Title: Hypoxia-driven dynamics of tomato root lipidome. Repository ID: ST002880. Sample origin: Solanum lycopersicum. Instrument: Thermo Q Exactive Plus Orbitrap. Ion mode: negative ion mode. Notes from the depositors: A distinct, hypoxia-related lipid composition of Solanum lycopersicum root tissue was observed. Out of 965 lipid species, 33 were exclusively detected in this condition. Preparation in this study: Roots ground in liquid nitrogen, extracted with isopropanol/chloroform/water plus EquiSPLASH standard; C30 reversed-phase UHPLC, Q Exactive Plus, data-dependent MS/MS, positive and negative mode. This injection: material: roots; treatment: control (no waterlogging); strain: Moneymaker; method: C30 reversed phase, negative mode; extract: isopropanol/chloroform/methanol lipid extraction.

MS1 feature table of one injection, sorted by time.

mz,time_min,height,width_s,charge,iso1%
367.0855,1.19,1.5e5,13,-,-
195.9306,1.19,8.5e4,13,-,-
319.1318,1.19,8.3e4,8,-,-
165.8364,1.22,6.3e5,8,-,-
194.0817,1.22,5.9e5,8,-,-
146.9223,1.22,5.6e5,22,-,-
135.8936,1.22,4.6e5,11,-,-
168.8354,1.22,4.4e5,11,-,-
296.0323,1.22,3.4e5,8,-,-
242.0823,1.22,3.2e5,8,-,-
172.8292,1.22,3.1e5,9,-,-
243.0330,1.22,2.7e5,11,-,-
249.1495,1.22,2.1e5,16,-,-
143.1067,1.22,1.4e5,5,-,-
167.8334,1.22,1.2e5,6,-,-
257.8193,1.22,9.8e4,6,-,-
158.9095,1.22,9.3e4,17,-,-
150.9800,1.22,7.5e4,22,-,-
215.0841,1.25,5.0e5,6,-,-
312.7692,1.25,3.3e5,8,-,-
179.8916,1.25,3.0e5,14,-,-
314.7662,1.25,2.9e5,8,-,-
278.0255,1.25,2.5e5,16,-,-
132.8990,1.25,2.1e5,11,-,-
305.9699,1.25,2.0e5,8,-,-
291.1372,1.25,1.8e5,6,-,-
179.1856,1.25,1.6e5,10,-,-
293.1010,1.25,1.6e5,16,-,-
173.8682,1.25,1.6e5,11,-,-
412.0838,1.25,1.5e5,11,-,-
288.0310,1.25,1.5e5,13,-,-
137.8907,1.25,1.4e5,13,-,-
116.9467,1.25,1.3e5,6,-,-
118.9452,1.25,1.3e5,6,-,-
169.8626,1.25,1.2e5,6,-,-
215.8682,1.25,1.2e5,21,-,-
251.1095,1.25,1.1e5,8,-,-
207.0506,1.25,1.1e5,13,-,-
181.8886,1.25,9.0e4,16,-,-
101.0230,1.25,6.0e4,11,-,-
100.9245,1.27,5.4e5,9,-,-
293.8699,1.27,2.8e5,10,-,-
369.1534,1.27,2.6e5,10,-,-
303.9731,1.27,2.5e5,6,-,-
322.7979,1.27,2.1e5,6,-,-
129.8781,1.27,1.2e5,13,-,-
134.8957,1.27,1.0e5,13,-,-
134.8640,1.27,9.0e4,8,-,-
162.9302,1.27,7.6e4,24,-,-
255.0329,1.27,7.2e4,8,-,-
135.9013,1.27,6.1e4,11,-,-
430.1640,1.30,6.4e5,8,1,21
237.1495,1.30,5.1e5,24,1,19
163.8964,1.30,2.5e5,24,-,-
194.0352,1.32,1.5e5,458,-,-
540.1176,1.32,1.5e5,27,-,-
115.9235,1.32,1.3e5,13,-,-
539.1104,1.32,1.2e5,6,-,-
509.1642,1.32,1.2e5,22,1,29
335.1698,1.32,1.0e5,6,-,-
165.8936,1.32,7.0e4,24,-,-
116.9314,1.32,6.6e4,11,-,-
555.1536,1.32,6.2e4,13,-,-
115.8786,1.35,1.3e5,21,-,-
159.9820,1.38,7.6e4,21,-,-
332.8267,1.40,1.4e5,19,-,-
179.1149,1.40,6.7e4,6,-,-
117.9178,1.43,6.6e5,25,-,-
257.9085,1.43,1.7e5,29,-,-
157.1224,1.43,1.3e5,21,-,-
213.9183,1.43,7.8e4,22,-,-
476.2787,1.43,7.2e4,14,-,-
115.9147,1.46,1.2e5,19,-,-
304.8988,1.48,1.6e5,29,-,-
267.1534,1.48,1.3e5,13,-,-
159.9382,1.48,1.2e5,45,-,-
144.9801,1.48,9.6e4,24,-,-
301.9042,1.48,7.8e4,29,-,-
158.9674,1.48,7.3e4,21,-,-
241.9135,1.48,7.0e4,19,-,-
265.0103,1.48,6.9e4,11,-,-
255.0542,1.48,6.3e4,13,-,-
130.9277,1.51,4.0e5,27,-,-
134.9206,1.51,2.4e5,22,-,-
239.0672,1.51,2.3e5,24,-,-
265.1629,1.51,1.1e5,11,-,-
287.9038,1.51,8.5e4,21,-,-
396.0882,1.51,7.7e4,25,-,-
150.9153,1.51,6.4e4,65,-,-
132.9273,1.51,6.0e4,16,-,-
173.9254,1.54,5.8e5,22,-,-
258.0570,1.54,2.2e5,18,-,-
200.8509,1.54,1.8e5,29,-,-
286.0517,1.54,1.6e5,18,-,-
303.0481,1.54,1.1e5,18,-,-
129.9352,1.54,9.1e4,22,-,-
197.8560,1.54,8.9e4,29,-,-
365.0733,1.54,8.1e4,11,-,-
174.9255,1.54,7.0e4,25,-,-
244.8487,1.56,7.2e4,29,-,-
418.8764,1.56,6.7e4,22,-,-
421.2268,1.59,6.0e5,11,1,21
160.9345,1.59,4.2e5,159,-,-
672.3792,1.59,1.4e5,8,-,-
417.8760,1.59,1.2e5,27,-,-
116.8859,1.59,1.0e5,8,-,-
481.2021,1.59,8.7e4,13,-,-
353.2006,1.62,4.3e5,33,1,20
150.9334,1.62,7.8e4,94,-,-
108.9328,1.62,6.2e4,59,-,-
148.9380,1.64,1.8e5,32,-,-
267.1967,1.64,1.3e5,22,-,-
193.9308,1.64,1.2e5,16,-,-
171.1382,1.64,1.1e5,19,-,-
178.9770,1.64,1.0e5,30,-,-
219.8783,1.64,9.0e4,51,-,-
275.1689,1.64,6.0e4,32,-,-
100.9245,1.67,6.4e5,10,-,-
146.9223,1.67,5.9e5,126,-,-
334.1661,1.67,4.4e5,30,-,-
148.9178,1.67,3.9e5,186,-,-
180.9727,1.67,3.4e5,32,-,-
358.9766,1.67,3.2e5,27,-,-
160.9174,1.67,2.9e5,29,-,-
316.0621,1.67,2.9e5,17,-,-
115.9589,1.67,2.1e5,10,-,-
229.1807,1.67,2.1e5,27,-,-
312.9711,1.67,1.8e5,25,-,-
206.9722,1.67,1.8e5,148,-,-
507.2726,1.67,1.6e5,8,-,-
277.1448,1.67,1.4e5,18,-,-
154.9732,1.67,1.3e5,32,-,-
144.9161,1.67,1.2e5,11,-,-
116.9676,1.67,1.0e5,54,-,-
573.2345,1.67,9.5e4,19,1,39
314.8607,1.67,9.1e4,22,-,-
198.9214,1.67,8.2e4,100,-,-
316.9649,1.67,7.1e4,24,-,-
219.1751,1.67,6.4e4,30,-,-
147.9201,1.70,5.2e5,41,-,-
317.1330,1.70,4.1e5,16,1,22
271.0645,1.70,3.8e5,21,-,-
151.9879,1.70,1.7e5,92,-,-
314.9682,1.70,1.6e5,25,-,-
216.8792,1.70,7.0e4,70,-,-
255.1966,1.70,6.3e4,25,-,-
100.8991,1.70,5.9e4,75,-,-
397.2267,1.72,2.4e5,10,1,13
115.9150,1.72,2.1e5,22,-,-
158.9092,1.72,1.6e5,29,-,-
158.9688,1.72,1.4e5,17,-,-
441.1772,1.72,1.4e5,13,-,-
159.0409,1.72,1.0e5,10,-,-
292.1639,1.72,7.2e4,19,-,-
132.9160,1.72,6.2e4,49,-,-
562.3153,1.75,6.4e5,30,1,34
299.2229,1.75,6.5e4,22,-,-
279.1637,1.75,6.4e4,19,-,-
171.1017,1.78,4.2e5,35,1,11
423.2755,1.78,3.6e5,8,-,-
312.1723,1.78,3.6e5,24,-,-
315.2541,1.78,2.4e5,29,1,18
116.9237,1.78,1.7e5,19,-,-
158.9676,1.78,1.7e5,29,-,-
293.2126,1.78,1.6e5,21,-,-
158.9810,1.78,1.6e5,24,-,-
116.9685,1.78,1.3e5,49,-,-
469.2809,1.78,1.1e5,13,-,-
116.9212,1.78,9.7e4,54,-,-
217.1078,1.78,9.6e4,16,-,-
327.1804,1.78,7.8e4,21,-,-
158.9649,1.78,6.9e4,10,-,-
100.9655,1.78,6.4e4,25,-,-
115.9406,1.78,5.9e4,45,-,-
158.8922,1.78,5.9e4,35,-,-
221.1543,1.80,5.7e5,21,1,18
415.3180,1.80,5.4e5,29,1,31
115.9598,1.80,2.6e5,38,-,-
159.0388,1.80,1.8e5,22,-,-
113.0231,1.80,1.8e5,13,-,-
144.9783,1.80,1.4e5,61,-,-
132.9714,1.80,6.7e4,54,-,-
391.1254,1.80,6.1e4,18,-,-
295.2279,1.83,2.6e5,27,1,17
249.1495,1.83,1.6e5,17,-,-
144.9164,1.83,1.5e5,37,-,-
441.2529,1.83,1.2e5,9,-,-
132.9721,1.83,6.8e4,61,-,-
343.1736,1.83,6.4e4,21,-,-
474.2628,1.86,5.9e5,27,1,29
281.1761,1.86,7.7e4,22,-,-
132.9151,1.86,6.9e4,62,-,-
224.8799,1.86,6.0e4,38,-,-
413.1908,1.88,3.2e5,24,1,32
291.1605,1.88,3.1e5,25,-,-
375.1848,1.88,2.5e5,10,-,-
196.9213,1.88,2.1e5,121,-,-
595.2891,1.88,1.2e5,16,-,-
243.1965,1.88,9.8e4,41,-,-
520.2680,1.88,7.2e4,14,-,-
263.1653,1.88,7.2e4,17,-,-
537.2683,1.88,7.2e4,16,-,-
102.9401,1.88,6.4e4,19,-,-
130.9278,1.91,6.1e5,45,-,-
351.0907,1.91,5.0e5,24,-,-
102.9306,1.91,3.5e5,32,-,-
134.9206,1.91,3.4e5,25,-,-
297.1709,1.91,3.3e5,24,-,-
101.9227,1.91,2.2e5,366,-,-
217.8535,1.91,1.6e5,30,-,-
271.2280,1.91,1.4e5,27,-,-
115.9251,1.91,1.1e5,25,-,-
362.9708,1.91,1.0e5,11,-,-
512.2994,1.91,1.0e5,10,-,-
326.1879,1.93,3.2e5,40,-,-
380.0935,1.93,7.9e4,22,-,-
413.0508,1.93,6.7e4,22,-,-
100.9647,1.93,6.2e4,67,-,-
360.9736,1.96,2.7e5,27,-,-
115.8787,1.96,2.7e5,38,-,-
116.9237,1.96,1.4e5,65,-,-
116.8859,1.96,1.3e5,32,-,-
303.1538,1.96,8.5e4,19,-,-
346.1451,1.96,8.4e4,13,-,-
132.8722,1.96,7.0e4,73,-,-
134.9265,1.99,1.2e5,143,-,-
112.9453,1.99,1.2e5,54,-,-
132.9275,1.99,8.4e4,43,-,-
207.9307,1.99,6.5e4,37,-,-
119.9230,2.01,1.9e5,49,-,-
559.3127,2.01,8.9e4,22,-,-
424.2474,2.01,8.2e4,29,-,-
190.9277,2.04,6.3e5,6,-,-
235.9259,2.04,5.4e5,286,-,-
101.9400,2.04,4.8e5,164,-,-
131.9144,2.04,4.8e5,350,-,-
231.9314,2.04,3.7e5,116,-,-
146.9377,2.04,2.1e5,16,-,-
249.9781,2.04,2.1e5,48,-,-
146.9302,2.04,1.6e5,207,-,-
119.9307,2.04,1.1e5,13,-,-
112.9885,2.04,9.3e4,29,-,-
143.9358,2.04,8.9e4,67,-,-
433.1811,2.07,6.9e4,32,-,-
193.9308,2.12,1.0e5,41,-,-
228.9939,2.12,6.7e4,72,-,-
351.1849,2.17,1.6e5,37,1,23
144.9284,2.17,1.4e5,24,-,-
293.1963,2.17,6.9e4,10,-,-
190.9205,2.20,2.7e5,182,-,-
527.3188,2.20,1.2e5,30,-,-
112.9801,2.20,8.0e4,25,-,-
206.8827,2.20,6.5e4,64,-,-
115.9607,2.23,1.7e5,19,-,-
251.1482,2.23,9.0e4,27,-,-
723.3813,2.23,7.5e4,27,1,51
389.2702,2.23,7.4e4,48,-,-
112.9462,2.25,7.6e4,35,-,-
147.9260,2.28,8.8e4,32,-,-
529.3030,2.28,7.3e4,17,1,31
526.3152,2.31,4.8e5,30,-,-
215.8455,2.31,1.4e5,201,-,-
187.9259,2.31,1.2e5,104,-,-
163.9209,2.31,8.9e4,41,-,-
158.9676,2.31,6.0e4,19,-,-
666.0602,2.33,1.4e5,19,1,43
438.2628,2.36,4.0e5,29,1,29
115.8797,2.36,2.0e5,41,-,-
174.9255,2.36,1.1e5,80,-,-
129.9352,2.39,1.0e5,38,-,-
250.1449,2.41,4.9e5,32,-,-
388.2707,2.41,8.6e4,14,-,-
183.8553,2.44,6.9e4,37,-,-
191.9188,2.47,7.6e4,65,-,-
571.2892,2.49,6.0e5,24,1,29
947.4864,2.49,6.0e4,18,-,-
119.9230,2.52,2.0e5,272,-,-
164.8945,2.52,6.1e4,118,-,-
383.1867,2.55,4.1e5,32,1,25
115.9152,2.55,2.0e5,30,-,-
144.9166,2.55,1.3e5,49,-,-
112.9803,2.55,7.4e4,43,-,-
132.9170,2.55,6.4e4,72,-,-
100.9245,2.57,6.6e5,6,-,-
484.2767,2.57,8.8e4,22,-,-
371.8859,2.57,8.5e4,38,-,-
548.2996,2.60,1.2e5,37,1,32
144.9283,2.60,1.1e5,49,-,-
144.8650,2.63,1.3e5,68,-,-
269.2125,2.65,1.5e5,38,-,-
578.3467,2.65,8.3e4,32,-,-
112.9977,2.71,6.2e4,16,-,-
480.2735,2.79,9.0e4,14,-,-
505.3019,2.79,8.3e4,13,-,-
158.9675,2.79,6.1e4,8,-,-
337.2058,2.81,3.2e5,22,1,22
115.9154,2.81,1.8e5,16,-,-
144.9165,2.81,1.4e5,110,-,-
112.9801,2.81,7.8e4,18,-,-
483.2732,2.84,2.9e5,37,-,-
433.2362,2.84,1.3e5,49,-,-
100.9245,2.86,6.0e5,8,-,-
130.9278,2.86,4.2e5,16,-,-
443.3493,2.86,3.2e5,27,1,33
299.0958,2.86,1.4e5,21,-,-
241.9135,2.86,1.1e5,70,-,-
561.3282,2.86,7.8e4,24,-,-
344.0934,2.89,1.7e5,22,-,-
112.9810,2.92,7.4e4,14,-,-
116.9691,2.92,6.8e4,11,-,-
158.9676,2.92,6.4e4,30,-,-
100.9245,2.94,6.1e5,6,-,-
585.3049,2.94,3.2e5,14,1,28
115.9152,2.94,1.8e5,25,-,-
148.9380,2.97,1.5e5,72,-,-
156.8938,3.00,8.4e4,135,-,-
193.9307,3.02,8.8e4,59,-,-
134.8937,3.05,4.9e5,10,-,-
699.3817,3.05,1.9e5,11,1,28
566.3464,3.05,1.6e5,30,-,-
480.3087,3.05,1.2e5,10,1,31
287.9038,3.08,1.7e5,115,-,-
807.4032,3.08,1.2e5,16,1,44
116.9238,3.10,1.3e5,27,-,-
144.9278,3.10,1.3e5,25,-,-
116.8861,3.10,9.6e4,54,-,-
176.9125,3.13,7.7e4,10,-,-
112.9461,3.13,7.4e4,33,-,-
112.9801,3.16,9.0e4,37,-,-
513.3328,3.16,6.4e4,16,-,-
171.9309,3.16,6.0e4,44,-,-
146.9266,3.18,2.7e5,467,-,-
399.1269,3.18,1.1e5,19,-,-
112.9882,3.18,9.1e4,62,-,-
130.9278,3.21,4.5e5,13,-,-
381.2319,3.21,2.5e5,16,1,21
144.9284,3.21,1.3e5,14,-,-
158.9813,3.21,8.0e4,37,-,-
260.9052,3.21,6.1e4,29,-,-
115.9153,3.24,1.8e5,30,-,-
468.3694,3.24,8.8e4,16,-,-
158.9676,3.24,7.9e4,46,-,-
134.8938,3.29,5.7e5,10,-,-
115.9236,3.29,1.9e5,33,-,-
572.3843,3.32,2.3e5,25,-,-
432.2968,3.32,1.1e5,16,1,23
428.1298,3.32,6.4e4,14,-,-
567.3501,3.32,6.1e4,32,-,-
130.9278,3.34,4.5e5,33,-,-
444.1248,3.34,2.3e5,17,1,34
497.2888,3.34,2.1e5,13,1,29
100.9245,3.37,6.1e5,29,-,-
299.2020,3.37,9.9e4,11,-,-
822.4216,3.39,1.6e5,22,1,25
116.9311,3.39,1.2e5,115,-,-
158.9089,3.39,7.2e4,67,-,-
132.9275,3.39,6.7e4,14,-,-
100.8991,3.39,5.9e4,78,-,-
484.3318,3.42,4.1e5,24,-,-
425.2582,3.42,2.4e5,11,1,24
115.8788,3.42,2.0e5,17,-,-
115.9160,3.42,1.8e5,8,-,-
144.8658,3.42,1.2e5,62,-,-
478.2940,3.42,1.2e5,30,-,-
116.8861,3.42,1.1e5,52,-,-
557.3588,3.45,2.4e5,21,-,-
257.2123,3.45,1.4e5,27,-,-
343.8526,3.47,1.5e5,17,-,-
261.9143,3.47,1.1e5,25,-,-
116.9692,3.47,7.7e4,14,-,-
473.2827,3.47,7.4e4,29,-,-
634.2680,3.47,6.7e4,13,1,59
331.8288,3.47,6.5e4,27,-,-
779.4072,3.47,6.4e4,17,-,-
219.1840,3.50,3.8e5,19,-,-
137.0233,3.50,3.4e5,9,-,-
159.0652,3.50,2.4e5,17,-,-
219.1894,3.50,2.2e5,16,-,-
145.0859,3.50,2.2e5,8,-,-
128.9273,3.50,2.0e5,141,-,-
115.9153,3.50,1.8e5,43,-,-
173.1175,3.50,1.6e5,19,-,-
159.1017,3.50,1.2e5,8,-,-
211.0970,3.50,1.1e5,27,-,-
112.9977,3.50,8.9e4,22,-,-
253.1447,3.50,8.3e4,11,-,-
161.9344,3.50,7.2e4,41,-,-
468.3003,3.50,6.6e4,17,-,-
300.7766,3.50,6.1e4,19,-,-
199.8043,3.53,4.3e5,6,-,-
219.0674,3.53,3.5e5,13,-,-
277.8748,3.53,1.7e5,24,-,-
267.1603,3.53,1.1e5,22,-,-
469.2843,3.53,1.1e5,13,1,49
181.8887,3.53,1.0e5,8,-,-
165.8935,3.53,8.8e4,27,-,-
332.8268,3.53,8.7e4,41,-,-
524.2994,3.55,4.2e5,13,1,29
821.4182,3.55,3.3e5,24,-,-
409.2364,3.55,1.8e5,44,-,-
